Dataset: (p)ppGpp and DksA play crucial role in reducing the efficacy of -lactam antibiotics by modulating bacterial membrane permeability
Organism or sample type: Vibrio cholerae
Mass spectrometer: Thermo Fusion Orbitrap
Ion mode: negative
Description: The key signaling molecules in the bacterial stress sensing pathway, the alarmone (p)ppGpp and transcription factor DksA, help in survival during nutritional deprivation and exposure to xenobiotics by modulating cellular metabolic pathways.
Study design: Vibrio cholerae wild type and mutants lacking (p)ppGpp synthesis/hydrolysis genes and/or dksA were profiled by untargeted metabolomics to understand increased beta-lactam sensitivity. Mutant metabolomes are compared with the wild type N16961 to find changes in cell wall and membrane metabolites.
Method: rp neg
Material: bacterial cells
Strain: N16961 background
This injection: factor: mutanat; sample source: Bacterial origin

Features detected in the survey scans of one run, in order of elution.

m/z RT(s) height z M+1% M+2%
201.9324 755 5.6e3 - - -
146.9828 755 4.3e3 - - -
76.9878 755 4.2e3 - - -
289.8856 755 4.2e3 - - -
306.9243 755 3.1e3 - - -
146.9435 755 2.9e3 - - -
578.8691 757 6.5e3 - - -
238.9371 757 5.5e3 - - -
169.0869 757 4.8e3 - - -
282.9365 757 4.2e3 - - -
298.9435 757 4.2e3 - - -
656.8854 757 3.5e3 - - -
421.8837 757 3.5e3 - - -
243.8996 757 2.7e3 - - -
134.0471 759 2.8e4 - - -
90.9926 759 1.1e4 - - -
320.9534 760 6.1e3 - - -
213.9152 760 3.5e3 - - -
511.8530 760 3.3e3 - - -
142.9750 760 3.1e3 - - -
528.8433 760 2.9e3 - - -
146.9385 762 3.4e4 - - -
136.8630 762 1.5e4 - - -
73.0293 762 4.4e3 - - -
191.9306 762 3.1e3 - - -
150.9827 764 2.7e4 - - -
137.0355 764 5.2e3 - - -
201.8892 764 5.1e3 - - -
152.9253 764 4.1e3 - - -
135.0311 764 3.4e3 - - -
617.2273 764 2.9e3 - - -
507.8759 764 2.7e3 - - -
164.9984 766 5.7e3 - - -
163.0400 766 3.3e3 - - -
90.9527 766 2.7e3 - - -
270.9710 767 1.2e4 - - -
114.9896 767 7.0e3 - - -
159.9818 767 4.3e3 - - -
143.1076 767 4.0e3 - - -
476.8745 767 3.0e3 - - -
